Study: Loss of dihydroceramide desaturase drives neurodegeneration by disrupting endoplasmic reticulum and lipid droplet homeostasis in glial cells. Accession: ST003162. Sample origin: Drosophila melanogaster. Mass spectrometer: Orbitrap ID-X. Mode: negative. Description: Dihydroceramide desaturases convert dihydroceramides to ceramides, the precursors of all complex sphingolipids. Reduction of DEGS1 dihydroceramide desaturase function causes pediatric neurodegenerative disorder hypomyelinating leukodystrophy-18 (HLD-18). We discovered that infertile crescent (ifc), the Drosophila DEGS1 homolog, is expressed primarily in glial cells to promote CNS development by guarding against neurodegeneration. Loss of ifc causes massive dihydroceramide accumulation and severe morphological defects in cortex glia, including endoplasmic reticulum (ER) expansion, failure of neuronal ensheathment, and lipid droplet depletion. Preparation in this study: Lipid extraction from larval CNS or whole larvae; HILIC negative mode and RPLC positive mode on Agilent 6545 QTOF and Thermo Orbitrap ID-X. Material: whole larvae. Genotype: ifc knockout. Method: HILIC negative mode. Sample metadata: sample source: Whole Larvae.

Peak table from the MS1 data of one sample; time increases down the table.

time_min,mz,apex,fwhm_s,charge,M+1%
6.58,410.003,2.3e4,5,-,-
6.59,507.981,1.0e5,5,1,5
6.59,605.958,6.1e4,4,1,9
6.59,196.951,3.7e4,8,-,-
6.59,83.025,3.2e4,6,-,-
6.59,703.935,3.1e4,4,-,-
6.59,294.928,1.9e4,8,-,-
6.59,80.963,1.9e4,10,-,-
6.59,488.877,1.7e4,7,-,-
6.59,214.056,1.6e4,4,-,-
6.59,475.990,1.3e4,6,-,-
6.59,178.940,1.2e4,8,-,-
6.59,314.905,1.2e4,7,-,-
6.60,390.900,8.0e4,7,-,-
6.60,112.052,3.8e4,2,-,-
6.60,174.947,2.2e4,10,-,-
6.60,254.698,1.5e4,7,-,-
6.60,412.883,1.3e4,5,-,-
6.60,766.111,2.9e4,3,-,-
6.62,89.024,7.0e4,3,-,-
6.62,605.959,3.7e4,3,-,-
6.62,703.937,2.0e4,3,-,-
6.63,115.004,7.4e4,2,-,-
6.63,410.004,1.3e4,3,-,-
6.64,99.020,4.8e4,2,-,-
6.64,488.879,1.7e4,3,-,-
6.65,537.064,1.1e5,8,1,15
6.65,382.550,4.7e4,6,2,23
6.65,398.025,4.4e4,3,1,9
6.65,766.112,3.3e4,6,1,29
6.65,412.883,1.8e4,4,-,-
6.65,289.037,1.3e4,6,-,-
6.66,300.049,1.2e5,8,-,-
6.66,398.026,3.9e4,6,1,10
6.66,198.918,1.3e4,4,-,-
6.67,194.943,2.4e4,7,-,-
6.67,133.012,1.4e5,9,-,-
6.67,133.011,4.0e4,3,-,-
6.68,147.030,1.6e5,6,-,-
6.68,133.010,1.8e4,4,-,-
6.70,704.054,1.2e4,4,-,-
6.71,635.042,3.4e4,7,1,20
6.71,72.993,1.7e4,2,-,-
6.72,135.018,1.4e5,4,-,-
6.72,274.026,9.5e4,5,-,-
6.72,230.991,4.9e4,7,-,-
6.72,445.017,4.6e4,4,1,13
6.72,608.082,1.8e4,5,-,-
6.72,166.975,1.3e4,3,-,-
6.73,89.024,1.5e5,17,-,-
6.73,128.035,1.5e5,2,-,-
6.74,787.137,1.3e4,3,-,-
6.74,221.067,6.4e4,7,-,-
6.74,879.182,4.2e4,2,-,-
6.74,92.025,2.6e4,40,-,-
6.74,116.035,2.1e4,4,-,-
6.74,106.041,1.6e4,1,-,-
6.74,174.088,1.4e4,5,-,-
6.74,279.233,1.2e4,2,-,-
6.75,302.534,1.7e5,6,2,24
6.75,179.056,8.1e4,7,-,-
6.75,141.021,6.9e4,6,-,-
6.75,689.157,6.4e4,4,-,-
6.75,275.125,6.2e4,6,-,-
6.75,91.030,6.0e4,23,-,-
6.75,173.016,4.3e4,5,-,-
6.75,556.166,3.0e4,10,-,-
6.75,72.993,1.8e4,3,-,-
6.75,952.766,1.7e4,2,-,-
6.75,109.041,1.3e4,4,-,-
6.75,131.083,1.3e4,6,-,-
6.76,71.014,8.6e4,7,-,-
6.76,815.711,4.4e4,3,2,49
6.76,986.771,2.7e4,3,-,-
6.76,102.056,2.5e4,4,-,-
6.76,130.041,2.2e4,7,-,-
6.76,86.801,1.4e4,3,-,-
6.76,253.218,1.4e4,3,-,-
6.76,116.072,6.1e4,5,-,-
6.76,116.025,3.3e4,36,-,-
6.76,82.030,2.7e4,5,-,-
6.76,111.020,2.6e4,5,-,-
6.76,129.039,1.8e4,3,-,-
6.77,173.488,1.3e5,8,-,-
6.77,904.278,6.4e4,6,-,-
6.77,644.651,4.4e4,5,2,39
6.77,151.040,1.9e4,5,-,-
6.77,132.020,1.8e4,7,-,-
6.78,732.215,4.3e4,7,2,64
6.78,225.186,3.5e4,9,-,-
6.78,202.165,3.3e4,6,-,-
6.78,95.980,3.0e4,39,-,-
6.78,952.264,2.0e4,3,-,-
6.79,202.067,1.4e5,5,-,-
6.79,112.052,6.9e4,18,-,-
6.79,904.778,2.5e4,6,-,-
6.79,119.035,1.6e4,10,-,-
6.79,202.066,1.5e5,5,-,-
6.79,726.233,8.3e4,9,-,-
6.79,148.040,3.8e4,8,-,-
6.79,93.001,2.5e4,5,-,-
6.80,202.089,1.2e5,5,-,-
6.80,130.087,1.2e5,15,-,-
6.80,686.234,7.1e4,6,-,-
6.80,403.135,5.1e4,4,-,-
6.80,135.945,2.7e4,36,-,-
6.81,368.119,1.3e5,9,1,21
6.81,91.022,1.3e5,18,-,-
6.81,202.088,1.3e5,4,-,-
6.81,387.114,1.0e5,10,-,-
6.81,118.051,4.3e4,26,-,-
6.81,76.026,3.9e4,8,-,-
6.81,143.108,3.2e4,20,-,-
6.82,377.085,1.8e5,8,-,-
6.82,885.286,1.2e5,4,2,84
6.82,75.914,7.3e4,8,-,-
6.82,76.970,7.0e4,13,-,-
6.82,85.278,6.2e4,11,-,-
6.82,85.277,6.0e4,10,-,-
6.82,135.045,4.6e4,8,-,-
6.82,112.986,4.0e4,7,-,-
6.82,113.024,2.7e4,3,-,-
6.82,76.026,2.3e4,8,-,-
6.82,76.027,2.2e4,8,-,-
6.83,128.035,1.9e5,6,-,-
6.83,903.275,1.8e5,5,2,61
6.83,743.249,1.7e5,5,1,33
6.83,202.057,1.7e5,2,-,-
6.83,825.248,9.3e4,2,-,-
6.83,201.071,8.6e4,6,-,-
6.83,74.025,8.2e4,21,-,-
6.83,201.986,6.9e4,4,-,-
6.83,753.735,5.1e4,3,-,-
6.83,379.082,4.3e4,8,-,-
6.83,121.041,3.6e4,31,-,-
6.83,430.157,2.2e4,6,-,-
6.83,457.121,2.0e4,4,-,-
6.84,98.025,4.9e4,26,-,-
6.84,173.489,1.1e5,2,-,-
6.84,202.059,8.5e4,6,-,-
6.84,202.063,8.3e4,9,-,-
6.84,782.209,5.6e4,3,-,-
6.85,75.915,1.6e5,7,-,-
6.85,75.916,8.1e4,9,-,-
6.85,386.119,5.3e4,6,-,-
6.85,102.056,2.4e4,8,-,-
6.86,202.092,6.5e4,7,-,-
6.86,180.067,4.4e4,5,-,-
6.87,128.035,1.9e5,2,-,-
6.87,924.796,1.4e5,6,2,83
6.87,229.012,2.7e4,6,-,-
6.87,684.202,2.4e4,5,-,-
6.87,179.056,9.6e4,4,-,-
6.87,96.978,2.0e4,4,-,-
6.87,88.004,1.7e4,3,-,-
6.87,96.971,1.7e4,7,-,-
6.88,202.083,1.8e5,3,-,-
6.88,140.013,6.1e4,4,-,-
6.88,133.017,4.8e4,5,-,-
6.88,580.106,4.4e4,6,-,-
6.88,827.255,1.5e4,3,-,-
6.88,125.899,1.4e4,19,-,-
6.89,675.176,1.0e5,6,-,-
6.89,753.738,8.4e4,4,2,51
6.89,202.091,4.8e4,7,-,-
6.89,719.202,2.7e4,8,-,-
6.89,157.123,2.6e4,6,-,-
6.89,142.016,2.5e4,10,-,-
6.89,378.089,2.5e4,8,-,-
6.89,91.584,1.9e4,4,-,-
6.89,601.138,1.7e4,5,-,-
6.89,114.056,1.9e5,5,-,-
6.89,686.236,2.8e4,6,-,-
6.90,141.021,6.3e4,10,-,-
6.90,202.047,2.4e4,4,-,-
6.90,146.046,1.7e4,5,-,-
6.90,754.741,1.3e4,4,-,-
6.90,899.102,1.3e4,3,-,-
6.91,826.252,8.4e4,5,-,-
6.91,965.266,3.2e4,5,-,-
6.91,622.221,2.8e4,8,-,-
6.91,113.024,1.5e4,4,-,-
6.92,179.056,1.1e5,8,-,-
6.92,205.035,5.1e4,10,-,-
6.92,976.240,2.4e4,3,-,-
6.92,441.091,1.9e4,5,-,-
6.92,279.233,1.8e4,3,-,-
6.92,504.111,1.4e4,3,-,-
6.93,281.031,9.9e4,6,-,-
6.93,83.025,6.0e4,14,-,-
6.93,623.148,5.3e4,5,-,-
6.93,237.989,4.7e4,7,-,-
6.93,119.025,4.1e4,5,-,-
6.93,201.071,2.7e4,3,-,-
6.93,253.218,2.5e4,7,-,-
6.93,159.031,2.2e4,18,-,-
6.93,676.180,2.2e4,5,-,-
6.93,91.584,1.4e4,5,-,-
6.94,99.020,7.7e4,19,-,-
6.94,101.024,4.4e4,5,-,-
6.94,334.063,4.0e4,7,-,-
6.94,138.031,2.0e4,47,-,-
6.94,203.067,1.9e4,7,-,-
6.94,219.978,1.2e4,5,-,-
6.94,281.107,1.5e4,6,-,-
6.94,705.209,1.4e4,4,-,-
6.95,245.093,1.5e4,8,-,-
6.95,976.575,1.4e4,2,-,-
6.96,115.004,1.5e5,2,-,-
6.96,202.060,1.6e4,4,-,-
6.96,75.009,1.4e4,19,-,-
6.96,140.008,1.2e4,2,-,-
6.97,123.902,5.0e4,34,-,-
6.97,976.352,2.0e4,4,-,-
6.97,280.104,9.8e4,8,-,-
6.97,119.025,4.3e4,16,-,-
6.97,322.044,3.3e4,8,-,-
6.97,110.940,1.7e4,33,-,-
6.97,201.986,1.4e4,3,-,-
6.98,99.020,8.0e4,4,-,-
6.98,363.090,4.1e4,24,1,19
6.98,130.041,2.1e4,8,-,-
6.98,125.900,1.9e4,9,-,-
6.98,133.017,1.8e4,6,-,-
6.98,221.067,1.5e4,9,-,-
6.99,114.056,1.7e5,45,-,-
6.99,115.004,1.4e5,4,-,-
6.99,89.024,1.0e5,19,-,-
6.99,83.025,5.9e4,4,-,-
6.99,116.072,5.3e4,6,-,-
6.99,202.072,4.6e4,3,-,-
6.99,124.040,1.8e4,17,-,-
7.00,158.036,1.3e4,43,-,-
7.00,71.014,1.9e4,7,-,-
7.01,130.087,1.1e5,7,-,-
7.01,112.052,6.7e4,39,-,-
7.01,91.030,6.6e4,4,-,-
7.01,90.010,4.0e4,4,-,-
7.01,101.024,3.0e4,4,-,-
7.01,202.067,1.3e4,8,-,-
7.03,114.936,2.3e4,18,-,-
7.03,130.041,1.7e4,4,-,-
7.03,90.010,4.3e4,3,-,-
7.03,134.047,3.9e4,6,1,12
7.03,768.135,3.2e4,4,-,-
7.03,133.017,1.4e4,7,-,-
7.04,91.030,6.1e4,3,-,-
7.04,157.052,2.4e4,14,-,-
7.05,202.072,3.2e4,6,-,-
7.05,212.507,1.3e4,8,-,-
7.07,768.140,4.9e4,5,1,27
7.07,946.021,1.3e4,2,-,-
7.07,601.139,1.2e5,9,1,18
7.07,421.075,5.1e4,8,1,15
7.07,346.055,4.8e4,7,1,10
7.07,684.231,2.8e4,5,-,-
7.07,519.052,2.5e4,2,-,-
7.07,189.052,2.3e4,8,-,-
7.07,686.053,1.8e4,4,-,-
7.08,601.140,1.2e5,7,1,18
7.08,503.162,2.5e4,7,-,-
7.08,290.968,1.6e4,8,-,-
7.09,99.020,7.3e4,4,-,-
7.09,134.047,5.0e4,4,-,-
7.10,78.959,1.5e5,6,-,-
7.10,91.022,1.2e5,4,-,-
7.10,91.030,5.6e4,2,-,-
7.10,116.072,4.9e4,6,-,-
7.11,99.020,6.8e4,5,-,-
7.11,97.041,4.6e4,9,-,-
7.11,173.489,1.6e4,7,-,-
7.11,145.062,1.6e4,12,-,-
7.11,187.025,1.2e4,11,-,-
7.12,130.087,9.1e4,2,-,-
7.12,135.045,3.8e4,19,1,11
7.12,92.025,2.8e4,34,-,-
7.13,602.144,1.6e4,4,-,-
7.14,93.001,2.5e4,7,-,-
7.14,130.041,1.8e4,7,-,-
7.15,261.038,1.7e4,8,-,-
7.15,101.024,3.0e4,6,-,-
7.16,90.010,4.3e4,11,-,-
7.16,98.025,3.7e4,4,-,-
7.16,134.047,2.9e4,2,-,-
7.17,130.087,8.9e4,2,-,-
7.17,97.041,4.5e4,2,-,-
7.17,504.165,1.5e4,9,-,-
7.18,223.046,1.2e4,6,-,-
7.19,99.020,7.0e4,8,-,-
7.20,166.054,2.6e4,47,-,-
7.20,101.024,3.5e4,4,1,8
7.20,439.087,1.2e4,4,-,-
7.21,601.139,3.3e4,5,-,-
7.22,97.041,4.9e4,15,-,-
7.22,157.052,2.2e4,12,-,-
7.25,91.030,5.4e4,7,-,-
7.25,103.040,3.5e4,8,-,-
7.25,85.030,2.0e4,3,-,-
7.26,601.141,2.5e4,5,-,-
7.26,549.064,2.0e4,3,-,-
7.27,89.025,8.3e4,2,-,-
7.27,130.087,8.3e4,10,-,-
7.27,99.020,6.7e4,6,-,-
7.27,116.072,4.1e4,8,-,-
7.27,78.959,3.8e4,9,-,-
7.27,130.041,1.6e4,6,-,-
7.27,96.977,1.3e4,28,-,-
7.28,199.001,2.9e4,8,-,-
7.29,519.054,3.8e4,8,1,19
7.29,202.071,1.2e4,5,-,-
7.30,445.053,5.7e4,8,1,8
7.30,85.030,3.8e4,5,-,-
7.30,549.065,2.9e4,5,1,10
7.30,274.141,1.9e4,9,-,-
7.31,90.010,4.8e4,21,1,5
7.31,76.970,2.7e4,7,-,-
7.31,112.986,2.4e4,14,-,-
7.31,101.024,3.9e4,2,-,-
7.33,319.043,2.0e4,8,-,-
7.34,129.019,1.3e5,10,-,-
7.34,91.030,5.2e4,3,-,-
7.34,111.009,3.8e4,10,-,-
7.34,763.194,2.9e4,8,1,30
7.34,258.039,2.4e4,16,-,-
7.35,260.125,1.2e5,8,-,-
7.35,101.024,4.1e4,2,-,-
7.35,221.060,4.0e4,8,1,10
7.35,118.051,2.8e4,14,-,-
7.35,157.052,2.2e4,6,-,-
7.35,116.929,2.1e4,12,-,-
7.35,526.119,2.1e4,5,1,22
7.35,383.119,1.6e4,10,1,15
7.35,425.130,1.3e4,18,-,-
7.36,91.022,1.2e5,23,-,-
7.36,99.020,7.1e4,2,-,-
7.36,103.040,3.5e4,19,-,-
7.36,143.035,2.0e4,35,-,-
7.37,141.021,4.2e4,4,-,-
7.37,770.258,1.5e4,4,1,32
7.37,261.129,1.2e4,8,-,-
7.39,101.024,4.5e4,3,-,-
7.39,159.031,1.7e4,6,-,-
7.39,130.041,1.4e4,7,-,-
7.40,91.030,5.3e4,14,-,-
7.40,116.035,2.3e4,53,-,-
7.40,157.052,2.1e4,5,-,-
7.41,565.048,4.2e4,8,1,21
7.42,99.020,6.8e4,14,-,-
7.43,135.045,3.2e4,13,-,-
7.44,98.025,3.7e4,3,-,-
7.45,119.025,3.4e4,4,-,-
7.49,184.002,2.9e4,4,-,-
7.50,217.119,1.1e5,7,1,8
7.50,98.025,3.4e4,6,-,-
7.50,157.052,1.9e4,4,-,-
7.50,231.135,1.3e4,7,-,-
7.51,134.047,4.8e4,17,1,7
7.51,130.041,1.3e4,5,-,-
7.52,235.076,1.2e4,7,-,-
7.53,289.115,1.8e5,8,1,9
7.53,271.105,2.3e4,7,-,-
7.58,130.087,9.9e4,11,-,-
7.59,128.035,1.7e5,25,-,-
7.59,147.030,1.4e5,2,-,-
7.59,78.959,7.0e4,2,-,-
7.59,145.062,5.8e4,2,-,-
7.59,601.140,5.8e4,3,-,-
7.59,202.085,5.5e4,2,-,-
7.59,140.012,4.7e4,2,-,-
7.59,117.019,4.7e4,12,-,-
7.59,115.004,3.6e4,2,-,-
7.59,154.062,3.4e4,2,-,-
7.59,146.046,3.2e4,2,-,-
7.59,214.049,3.1e4,2,-,-
7.59,171.006,3.1e4,2,-,-
7.59,401.130,2.8e4,3,-,-
7.59,384.114,2.7e4,2,-,-
7.59,157.052,2.3e4,6,1,13
7.59,356.999,2.3e4,3,-,-
7.59,763.187,2.0e4,3,-,-
7.59,306.076,1.4e4,2,-,-
7.59,136.052,1.4e4,42,-,-
7.59,258.039,1.3e4,2,-,-
7.59,202.063,1.3e4,2,-,-
7.61,99.020,6.6e4,3,-,-
7.61,160.962,1.4e4,6,-,-
7.62,520.057,2.4e4,3,1,47
7.62,259.012,1.3e4,5,-,-
7.63,130.041,1.7e4,11,-,-
7.64,779.084,5.1e4,5,-,-
7.65,199.002,1.4e5,6,-,-
7.65,202.072,8.9e4,2,-,-
7.65,112.052,7.7e4,14,-,-
7.65,779.080,4.2e4,3,-,-
7.65,955.924,3.7e4,6,-,-
7.65,168.991,2.2e4,5,-,-
7.65,541.034,1.5e4,5,-,-
7.65,150.056,1.4e4,3,-,-
7.65,255.233,1.3e5,89,-,-
7.65,129.513,9.7e4,2,-,-
